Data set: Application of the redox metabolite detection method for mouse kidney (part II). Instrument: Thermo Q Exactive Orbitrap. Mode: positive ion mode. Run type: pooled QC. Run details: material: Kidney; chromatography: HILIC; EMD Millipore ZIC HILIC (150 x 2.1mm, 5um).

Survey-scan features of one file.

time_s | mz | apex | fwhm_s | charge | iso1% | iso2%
74 | 272.258 | 3.1e4 | 13 | - | - | -
76 | 121.101 | 3.4e4 | 13 | - | - | -
76 | 184.133 | 3.1e4 | 10 | - | - | -
76 | 154.086 | 3.1e4 | 13 | - | - | -
77 | 221.074 | 3.6e4 | 40 | - | - | -
77 | 141.051 | 3.3e4 | 9 | - | - | -
79 | 78.956 | 4.7e4 | 49 | - | - | -
79 | 866.815 | 4.0e4 | 10 | - | - | -
79 | 123.964 | 3.9e4 | 48 | - | - | -
79 | 148.025 | 3.5e4 | 57 | - | - | -
79 | 359.196 | 3.4e4 | 18 | - | - | -
79 | 175.112 | 3.3e4 | 13 | - | - | -
79 | 210.170 | 3.1e4 | 13 | - | - | -
80 | 252.123 | 4.5e4 | 24 | - | - | -
80 | 157.086 | 4.0e4 | 57 | - | - | -
80 | 201.160 | 3.8e4 | 73 | - | - | -
80 | 123.080 | 3.5e4 | 19 | - | - | -
80 | 180.982 | 3.2e4 | 7 | - | - | -
82 | 202.144 | 4.0e4 | 27 | - | - | -
82 | 213.185 | 3.7e4 | 55 | - | - | -
82 | 131.070 | 3.7e4 | 15 | - | - | -
82 | 364.342 | 3.7e4 | 16 | - | - | -
82 | 191.128 | 3.0e4 | 33 | - | - | -
83 | 105.954 | 5.5e4 | 93 | - | - | -
83 | 115.112 | 4.7e4 | 79 | - | - | -
83 | 217.107 | 3.9e4 | 39 | - | - | -
83 | 251.047 | 3.9e4 | 19 | - | - | -
83 | 388.342 | 3.8e4 | 45 | - | - | -
83 | 768.706 | 3.5e4 | 15 | - | - | -
83 | 187.144 | 3.4e4 | 13 | - | - | -
83 | 444.309 | 3.0e4 | 16 | - | - | -
85 | 204.088 | 4.9e4 | 64 | - | - | -
85 | 124.039 | 3.9e4 | 18 | - | - | -
85 | 326.378 | 3.2e4 | 13 | - | - | -
86 | 125.060 | 4.3e4 | 12 | - | - | -
88 | 98.984 | 5.9e4 | 97 | - | - | -
88 | 327.078 | 4.9e4 | 66 | - | - | -
88 | 403.305 | 3.8e4 | 30 | - | - | -
88 | 280.175 | 3.2e4 | 22 | - | - | -
88 | 444.895 | 3.2e4 | 10 | - | - | -
88 | 139.018 | 3.2e4 | 27 | - | - | -
89 | 74.114 | 7.4e4 | 16 | - | - | -
89 | 111.117 | 3.9e4 | 33 | - | - | -
89 | 82.014 | 2.9e4 | 12 | - | - | -
91 | 261.121 | 4.1e4 | 61 | - | - | -
91 | 304.899 | 3.7e4 | 15 | - | - | -
92 | 172.097 | 4.5e4 | 58 | - | - | -
92 | 209.165 | 4.2e4 | 72 | - | - | -
92 | 99.055 | 4.0e4 | 15 | - | - | -
92 | 126.091 | 3.8e4 | 18 | - | - | -
92 | 890.816 | 3.8e4 | 16 | - | - | -
92 | 127.087 | 3.5e4 | 21 | - | - | -
92 | 161.165 | 3.1e4 | 12 | - | - | -
94 | 125.107 | 4.6e4 | 33 | - | - | -
94 | 309.227 | 4.0e4 | 12 | - | - | -
94 | 193.159 | 4.0e4 | 25 | - | - | -
94 | 203.143 | 3.5e4 | 15 | - | - | -
94 | 214.253 | 3.5e4 | 24 | - | - | -
94 | 247.227 | 3.4e4 | 24 | - | - | -
94 | 288.196 | 3.4e4 | 16 | - | - | -
94 | 958.878 | 2.9e4 | 15 | - | - | -
95 | 358.980 | 5.1e4 | 63 | - | - | -
95 | 422.338 | 3.4e4 | 7 | - | - | -
95 | 88.112 | 2.9e4 | 13 | - | - | -
97 | 330.337 | 3.5e4 | 10 | - | - | -
97 | 162.929 | 3.2e4 | 9 | - | - | -
100 | 186.185 | 5.0e4 | 64 | - | - | -
100 | 139.075 | 4.9e4 | 49 | - | - | -
100 | 159.157 | 4.6e4 | 79 | - | - | -
100 | 155.154 | 4.2e4 | 69 | - | - | -
104 | 840.574 | 1.8e5 | 9 | - | - | -
104 | 867.516 | 1.7e5 | 6 | - | - | -
106 | 599.503 | 3.4e5 | 10 | - | - | -
106 | 603.535 | 3.3e5 | 7 | 1 | 35 | -
106 | 928.591 | 3.2e5 | 9 | 1 | 50 | -
106 | 575.504 | 3.0e5 | 4 | - | - | -
106 | 876.560 | 3.0e5 | 10 | - | - | -
106 | 900.559 | 2.8e5 | 7 | - | - | -
106 | 339.289 | 2.8e5 | 6 | - | - | -
106 | 623.503 | 2.4e5 | 6 | 1 | 58 | -
106 | 860.541 | 2.2e5 | 9 | - | - | -
106 | 902.573 | 2.2e5 | 6 | - | - | -
106 | 859.532 | 1.5e5 | 7 | - | - | -
106 | 858.527 | 1.4e5 | 6 | - | - | -
106 | 771.516 | 1.4e5 | 6 | - | - | -
106 | 361.274 | 1.3e5 | 7 | - | - | -
106 | 90.281 | 1.3e5 | 6 | - | - | -
107 | 885.367 | 3.1e5 | 7 | - | - | -
107 | 537.508 | 2.8e5 | 10 | - | - | -
107 | 576.465 | 2.5e5 | 13 | - | - | -
107 | 392.288 | 1.7e5 | 12 | - | - | -
107 | 625.519 | 1.5e5 | 6 | - | - | -
109 | 538.519 | 2.4e5 | 12 | - | - | -
109 | 89.953 | 2.1e5 | 6 | - | - | -
109 | 850.250 | 1.8e5 | 6 | - | - | -
110 | 371.101 | 3.2e5 | 12 | - | - | -
110 | 92.733 | 3.2e5 | 16 | - | - | -
110 | 702.214 | 3.0e5 | 9 | - | - | -
110 | 762.508 | 2.9e5 | 13 | - | - | -
110 | 763.510 | 2.8e5 | 15 | - | - | -
110 | 90.065 | 2.7e5 | 19 | - | - | -
110 | 628.194 | 2.7e5 | 12 | - | - | -
110 | 554.176 | 2.7e5 | 12 | - | - | -
110 | 754.571 | 2.2e5 | 7 | - | - | -
110 | 88.288 | 2.2e5 | 31 | - | - | -
110 | 84.950 | 2.1e5 | 15 | - | - | -
110 | 87.173 | 2.0e5 | 16 | - | - | -
110 | 629.195 | 1.8e5 | 10 | - | - | -
110 | 92.395 | 1.7e5 | 7 | - | - | -
110 | 91.066 | 1.7e5 | 13 | - | - | -
110 | 90.730 | 1.7e5 | 13 | - | - | -
110 | 85.394 | 1.6e5 | 9 | - | - | -
110 | 762.542 | 1.6e5 | 15 | - | - | -
110 | 201.641 | 1.6e5 | 13 | - | - | -
110 | 92.396 | 1.6e5 | 7 | - | - | -
110 | 92.283 | 1.6e5 | 13 | - | - | -
110 | 85.393 | 1.6e5 | 15 | - | - | -
110 | 722.513 | 1.4e5 | 13 | - | - | -
110 | 86.507 | 1.3e5 | 6 | - | - | -
110 | 82.278 | 1.3e5 | 12 | - | - | -
111 | 389.112 | 3.3e5 | 9 | - | - | -
111 | 754.537 | 3.3e5 | 15 | - | - | -
111 | 84.620 | 3.0e5 | 20 | - | - | -
111 | 852.553 | 2.6e5 | 12 | - | - | -
111 | 399.251 | 2.6e5 | 44 | - | - | -
111 | 92.731 | 2.4e5 | 16 | - | - | -
111 | 721.559 | 2.3e5 | 22 | - | - | -
111 | 789.557 | 2.3e5 | 19 | - | - | -
111 | 822.562 | 2.2e5 | 18 | - | - | -
111 | 91.067 | 2.0e5 | 13 | - | - | -
111 | 84.949 | 1.9e5 | 13 | - | - | -
111 | 92.843 | 1.9e5 | 16 | - | - | -
111 | 90.176 | 1.9e5 | 19 | - | - | -
111 | 92.508 | 1.9e5 | 13 | - | - | -
111 | 86.728 | 1.9e5 | 13 | - | - | -
111 | 718.540 | 1.8e5 | 19 | - | - | -
111 | 87.286 | 1.8e5 | 15 | - | - | -
111 | 782.629 | 1.8e5 | 13 | - | - | -
111 | 87.839 | 1.7e5 | 12 | - | - | -
111 | 87.510 | 1.6e5 | 19 | - | - | -
111 | 87.841 | 1.6e5 | 7 | - | - | -
111 | 82.280 | 1.3e5 | 9 | - | - | -
111 | 424.363 | 1.1e5 | 22 | - | - | -
111 | 90.843 | 1.0e5 | 7 | - | - | -
111 | 91.769 | 9.9e4 | 7 | - | - | -
111 | 85.061 | 9.4e4 | 10 | - | - | -
113 | 89.619 | 3.3e5 | 15 | - | - | -
113 | 88.286 | 3.2e5 | 15 | - | - | -
113 | 84.507 | 3.2e5 | 12 | - | - | -
113 | 90.954 | 2.6e5 | 13 | - | - | -
113 | 860.613 | 2.4e5 | 16 | - | - | -
113 | 463.130 | 2.2e5 | 10 | - | - | -
113 | 880.584 | 2.1e5 | 12 | - | - | -
113 | 92.844 | 1.9e5 | 19 | - | - | -
113 | 92.285 | 1.7e5 | 16 | - | - | -
113 | 81.394 | 1.7e5 | 18 | - | - | -
113 | 344.262 | 1.6e5 | 10 | - | - | -
113 | 87.287 | 1.6e5 | 18 | - | - | -
113 | 738.540 | 1.5e5 | 7 | - | - | -
113 | 85.397 | 1.2e5 | 13 | - | - | -
113 | 92.619 | 1.1e5 | 7 | - | - | -
114 | 87.400 | 3.1e5 | 23 | - | - | -
114 | 612.182 | 3.1e5 | 12 | - | - | -
114 | 858.599 | 3.1e5 | 18 | - | - | -
114 | 857.585 | 3.0e5 | 13 | - | - | -
114 | 297.082 | 3.0e5 | 12 | - | - | -
114 | 81.730 | 2.9e5 | 23 | - | - | -
114 | 792.687 | 2.7e5 | 16 | - | - | -
114 | 774.599 | 2.4e5 | 25 | - | - | -
114 | 745.558 | 2.3e5 | 22 | - | - | -
114 | 692.559 | 2.3e5 | 13 | - | - | -
114 | 87.398 | 2.3e5 | 29 | - | - | -
114 | 861.616 | 2.2e5 | 15 | 1 | 74 | -
114 | 839.629 | 2.2e5 | 16 | - | - | -
114 | 90.178 | 2.2e5 | 19 | - | - | -
114 | 81.728 | 2.2e5 | 18 | - | - | -
114 | 823.603 | 2.0e5 | 13 | - | - | -
114 | 86.726 | 1.8e5 | 13 | - | - | -
114 | 89.952 | 1.8e5 | 16 | - | - | -
114 | 78.061 | 1.6e5 | 13 | - | - | -
114 | 87.511 | 1.5e5 | 16 | - | - | -
114 | 85.398 | 1.4e5 | 10 | - | - | -
114 | 81.393 | 1.4e5 | 13 | - | - | -
116 | 755.540 | 3.0e5 | 10 | - | - | -
116 | 759.223 | 2.7e5 | 18 | - | - | -
116 | 77.949 | 2.7e5 | 22 | - | - | -
116 | 78.285 | 2.6e5 | 28 | - | - | -
116 | 651.442 | 2.2e5 | 7 | - | - | -
116 | 223.064 | 2.2e5 | 19 | - | - | -
116 | 84.619 | 2.2e5 | 23 | - | - | -
116 | 759.630 | 2.1e5 | 10 | - | - | -
116 | 369.352 | 2.0e5 | 18 | - | - | -
116 | 546.283 | 2.0e5 | 10 | - | - | -
116 | 87.841 | 1.6e5 | 9 | - | - | -
116 | 78.062 | 1.5e5 | 18 | - | - | -
116 | 84.060 | 9.6e4 | 10 | - | - | -
117 | 758.221 | 2.6e5 | 13 | - | - | -
117 | 470.069 | 2.2e5 | 9 | - | - | -
117 | 608.465 | 1.5e5 | 9 | - | - | -
117 | 261.242 | 1.1e5 | 9 | - | - | -
119 | 78.286 | 3.4e5 | 28 | - | - | -
119 | 526.314 | 3.3e5 | 18 | - | - | -
119 | 650.439 | 3.2e5 | 15 | - | - | -
119 | 345.274 | 2.8e5 | 10 | - | - | -
119 | 361.273 | 2.6e5 | 12 | - | - | -
119 | 332.207 | 1.8e5 | 13 | - | - | -
119 | 645.303 | 1.8e5 | 6 | - | - | -
119 | 482.421 | 1.7e5 | 7 | - | - | -
119 | 678.470 | 1.5e5 | 16 | - | - | -
120 | 621.304 | 2.8e5 | 10 | - | - | -
120 | 690.563 | 2.2e5 | 12 | - | - | -
120 | 480.405 | 2.1e5 | 13 | - | - | -
120 | 143.154 | 1.0e5 | 7 | - | - | -
122 | 550.387 | 3.1e5 | 12 | - | - | -
122 | 466.329 | 2.6e5 | 18 | - | - | -
122 | 476.373 | 1.8e5 | 10 | - | - | -
123 | 580.361 | 3.3e5 | 16 | - | - | -
123 | 472.342 | 3.2e5 | 15 | - | - | -
123 | 566.382 | 3.0e5 | 13 | - | - | -
123 | 464.313 | 2.6e5 | 15 | - | - | -
123 | 128.107 | 2.0e5 | 10 | - | - | -
123 | 233.915 | 1.8e5 | 10 | - | - | -
123 | 277.199 | 1.8e5 | 18 | - | - | -
125 | 455.392 | 2.9e5 | 12 | - | - | -
125 | 102.091 | 1.2e5 | 12 | - | - | -
126 | 478.293 | 3.1e5 | 15 | - | - | -
126 | 570.354 | 2.8e5 | 7 | - | - | -
126 | 444.368 | 2.7e5 | 18 | - | - | -
126 | 510.391 | 2.4e5 | 22 | - | - | -
126 | 399.358 | 1.5e5 | 6 | - | - | -
128 | 254.075 | 2.4e5 | 7 | - | - | -
129 | 511.359 | 3.3e5 | 16 | - | - | -
129 | 815.693 | 2.8e5 | 28 | - | - | -
129 | 251.121 | 2.5e5 | 13 | - | - | -
129 | 786.657 | 2.4e5 | 21 | - | - | -
129 | 481.312 | 2.1e5 | 12 | - | - | -
129 | 173.153 | 1.3e5 | 10 | - | - | -
130 | 252.078 | 3.1e5 | 19 | - | - | -
130 | 214.091 | 1.5e5 | 18 | - | - | -
132 | 542.323 | 3.2e5 | 18 | - | - | -
132 | 239.997 | 3.0e5 | 13 | - | - | -
132 | 414.132 | 3.0e5 | 9 | - | - | -
132 | 151.031 | 2.4e5 | 12 | - | - | -
132 | 422.326 | 1.8e5 | 15 | - | - | -
132 | 382.295 | 1.8e5 | 13 | - | - | -
133 | 189.046 | 2.6e5 | 21 | - | - | -
133 | 152.026 | 2.4e5 | 10 | - | - | -
133 | 240.197 | 2.3e5 | 7 | - | - | -
133 | 237.092 | 2.3e5 | 9 | - | - | -
133 | 166.042 | 1.8e5 | 15 | - | - | -
133 | 209.154 | 1.8e5 | 30 | - | - | -
135 | 442.352 | 3.1e5 | 15 | - | - | -
135 | 534.296 | 2.8e5 | 19 | - | - | -
135 | 249.115 | 2.6e5 | 15 | - | - | -
135 | 129.070 | 2.5e5 | 7 | - | - | -
135 | 128.062 | 2.5e5 | 12 | - | - | -
135 | 165.010 | 2.4e5 | 12 | - | - | -
135 | 759.634 | 2.2e5 | 13 | - | - | -
135 | 165.047 | 1.8e5 | 12 | - | - | -
135 | 90.066 | 1.4e5 | 13 | - | - | -
135 | 141.091 | 1.3e5 | 9 | - | - | -
136 | 244.190 | 2.8e5 | 9 | - | - | -
136 | 787.665 | 2.6e5 | 28 | - | - | -
136 | 348.065 | 2.1e5 | 6 | - | - | -
136 | 414.321 | 2.1e5 | 9 | - | - | -
136 | 212.212 | 1.8e5 | 16 | - | - | -
138 | 225.081 | 3.0e5 | 9 | - | - | -
138 | 206.073 | 2.5e5 | 10 | - | - | -
138 | 226.069 | 2.2e5 | 9 | - | - | -
138 | 180.102 | 2.2e5 | 7 | - | - | -
138 | 200.165 | 2.0e5 | 27 | - | - | -
138 | 146.117 | 1.7e5 | 6 | - | - | -
139 | 298.274 | 3.1e5 | 15 | - | - | -
139 | 226.076 | 3.0e5 | 12 | - | - | -
139 | 402.113 | 2.1e5 | 7 | - | - | -
139 | 254.088 | 1.3e5 | 9 | - | - | -
139 | 173.201 | 1.2e5 | 41 | - | - | -
141 | 222.068 | 2.6e5 | 13 | - | - | -
141 | 245.185 | 2.1e5 | 9 | - | - | -
141 | 273.253 | 1.6e5 | 33 | - | - | -
141 | 211.169 | 1.5e5 | 6 | - | - | -
141 | 180.159 | 1.3e5 | 7 | - | - | -
142 | 230.066 | 2.7e5 | 6 | - | - | -
142 | 241.179 | 2.3e5 | 7 | - | - | -
142 | 344.228 | 2.2e5 | 6 | - | - | -
142 | 333.021 | 1.8e5 | 13 | - | - | -
142 | 117.091 | 1.7e5 | 10 | - | - | -
142 | 386.290 | 1.7e5 | 7 | - | - | -
142 | 403.233 | 1.7e5 | 212 | - | - | -
142 | 157.134 | 1.5e5 | 87 | - | - | -
142 | 132.102 | 1.4e5 | 28 | - | - | -
142 | 416.374 | 1.3e5 | 93 | - | - | -
142 | 730.538 | 1.2e5 | 12 | - | - | -
142 | 103.131 | 1.2e5 | 30 | - | - | -
142 | 322.295 | 1.0e5 | 7 | - | - | -
144 | 211.180 | 2.4e5 | 95 | - | - | -
144 | 384.274 | 1.6e5 | 12 | - | - | -
144 | 489.398 | 1.3e5 | 16 | - | - | -
144 | 214.180 | 1.2e5 | 84 | - | - | -
145 | 300.201 | 2.6e5 | 9 | - | - | -
145 | 225.049 | 2.0e5 | 13 | - | - | -
145 | 612.183 | 9.1e4 | 25 | - | - | -
145 | 75.094 | 7.6e4 | 16 | - | - | -
147 | 176.074 | 2.9e5 | 6 | - | - | -
147 | 302.232 | 2.6e5 | 6 | - | - | -
147 | 235.100 | 2.2e5 | 9 | - | - | -
147 | 314.233 | 2.1e5 | 6 | - | - | -
147 | 181.079 | 2.0e5 | 13 | - | - | -
147 | 143.107 | 1.8e5 | 13 | - | - | -
147 | 325.103 | 1.7e5 | 9 | - | - | -
147 | 185.165 | 1.6e5 | 89 | - | - | -
147 | 361.366 | 1.3e5 | 53 | - | - | -
147 | 270.089 | 1.1e5 | 9 | - | - | -
147 | 465.377 | 8.9e4 | 64 | - | - | -
147 | 166.098 | 8.6e4 | 84 | - | - | -
147 | 242.085 | 7.9e4 | 18 | - | - | -
148 | 203.055 | 2.0e5 | 7 | - | - | -
148 | 360.274 | 2.0e5 | 6 | - | - | -
148 | 404.076 | 1.9e5 | 6 | - | - | -
150 | 402.132 | 1.2e5 | 10 | - | - | -
150 | 272.104 | 1.1e5 | 19 | - | - | -
150 | 117.102 | 1.0e5 | 6 | - | - | -
150 | 332.243 | 9.6e4 | 6 | - | - | -
150 | 418.144 | 9.2e4 | 9 | - | - | -
151 | 295.120 | 3.0e5 | 13 | - | - | -
151 | 128.107 | 2.0e5 | 28 | - | - | -
151 | 228.096 | 1.1e5 | 10 | - | - | -
151 | 177.047 | 1.1e5 | 13 | - | - | -
151 | 386.137 | 1.0e5 | 10 | - | - | -
151 | 369.352 | 9.0e4 | 30 | - | - | -
151 | 340.268 | 8.6e4 | 13 | - | - | -
151 | 278.269 | 7.9e4 | 22 | - | - | -
151 | 120.089 | 7.6e4 | 22 | - | - | -
153 | 195.057 | 2.7e5 | 15 | - | - | -
153 | 242.094 | 2.5e5 | 24 | - | - | -
153 | 234.077 | 1.9e5 | 65 | - | - | -
153 | 205.042 | 1.5e5 | 19 | - | - | -
153 | 492.405 | 1.0e5 | 89 | - | - | -
153 | 250.051 | 9.8e4 | 43 | - | - | -
153 | 297.118 | 6.5e4 | 10 | - | - | -
154 | 212.149 | 2.1e5 | 12 | - | - | -
154 | 209.073 | 2.1e5 | 12 | - | - | -
154 | 169.134 | 9.0e4 | 18 | - | - | -
156 | 252.078 | 2.6e5 | 21 | - | - | -
156 | 254.058 | 2.4e5 | 22 | - | - | -
156 | 221.093 | 1.7e5 | 18 | - | - | -
156 | 240.180 | 1.6e5 | 13 | - | - | -
156 | 221.199 | 1.4e5 | 18 | - | - | -
156 | 197.054 | 9.0e4 | 15 | - | - | -
156 | 473.273 | 7.0e4 | 12 | - | - | -
157 | 374.063 | 2.0e5 | 79 | - | - | -
157 | 224.076 | 7.9e4 | 15 | - | - | -
157 | 115.964 | 6.8e4 | 83 | - | - | -
159 | 463.147 | 9.8e4 | 212 | - | - | -
159 | 149.071 | 8.8e4 | 21 | - | - | -
159 | 207.050 | 7.5e4 | 13 | - | - | -
159 | 217.154 | 6.9e4 | 9 | - | - | -
159 | 775.547 | 6.0e4 | 9 | - | - | -
160 | 240.106 | 2.8e5 | 19 | - | - | -
160 | 238.112 | 1.4e5 | 19 | - | - | -
160 | 900.801 | 1.1e5 | 77 | 1 | 76 | -
160 | 236.113 | 1.1e5 | 191 | - | - | -
160 | 163.087 | 1.1e5 | 12 | - | - | -
160 | 199.071 | 1.0e5 | 10 | - | - | -
160 | 254.075 | 7.7e4 | 13 | - | - | -
160 | 752.559 | 7.0e4 | 13 | - | - | -
161 | 252.108 | 2.4e5 | 15 | - | - | -
161 | 464.374 | 2.3e5 | 95 | - | - | -
161 | 181.026 | 1.7e5 | 10 | - | - | -
161 | 171.101 | 1.6e5 | 16 | - | - | -
161 | 874.786 | 1.4e5 | 131 | 1 | 78 | -
161 | 123.040 | 1.2e5 | 46 | - | - | -
161 | 186.197 | 8.9e4 | 80 | - | - | -
161 | 822.754 | 8.5e4 | 142 | - | - | -
161 | 198.053 | 8.1e4 | 9 | - | - | -
161 | 532.385 | 7.4e4 | 108 | - | - | -
161 | 219.095 | 7.3e4 | 12 | - | - | -
161 | 376.060 | 6.1e4 | 34 | - | - | -
163 | 930.848 | 1.9e5 | 76 | 1 | 63 | -
163 | 160.097 | 1.2e5 | 21 | - | - | -
163 | 851.789 | 8.5e4 | 72 | - | - | -
163 | 185.117 | 8.2e4 | 24 | - | - | -
163 | 836.770 | 7.1e4 | 24 | - | - | -
164 | 902.817 | 2.6e5 | 140 | 1 | 70 | -
164 | 162.058 | 2.6e5 | 15 | - | - | -
164 | 878.816 | 1.6e5 | 80 | - | - | -
164 | 298.347 | 1.3e5 | 37 | - | - | -
164 | 180.110 | 1.3e5 | 348 | - | - | -
164 | 350.327 | 7.2e4 | 155 | - | - | -
164 | 229.236 | 6.5e4 | 15 | - | - | -
166 | 257.077 | 1.1e5 | 18 | - | - | -
166 | 432.239 | 6.0e4 | 18 | - | - | -
166 | 138.091 | 5.8e4 | 10 | - | - | -
166 | 193.002 | 5.0e4 | 12 | - | - | -
167 | 269.095 | 2.2e5 | 18 | - | - | -
167 | 295.169 | 1.7e5 | 18 | - | - | -
167 | 117.139 | 1.4e5 | 73 | - | - | -
167 | 229.032 | 7.7e4 | 15 | - | - | -
167 | 849.774 | 7.0e4 | 137 | - | - | -
167 | 178.986 | 6.9e4 | 10 | - | - | -
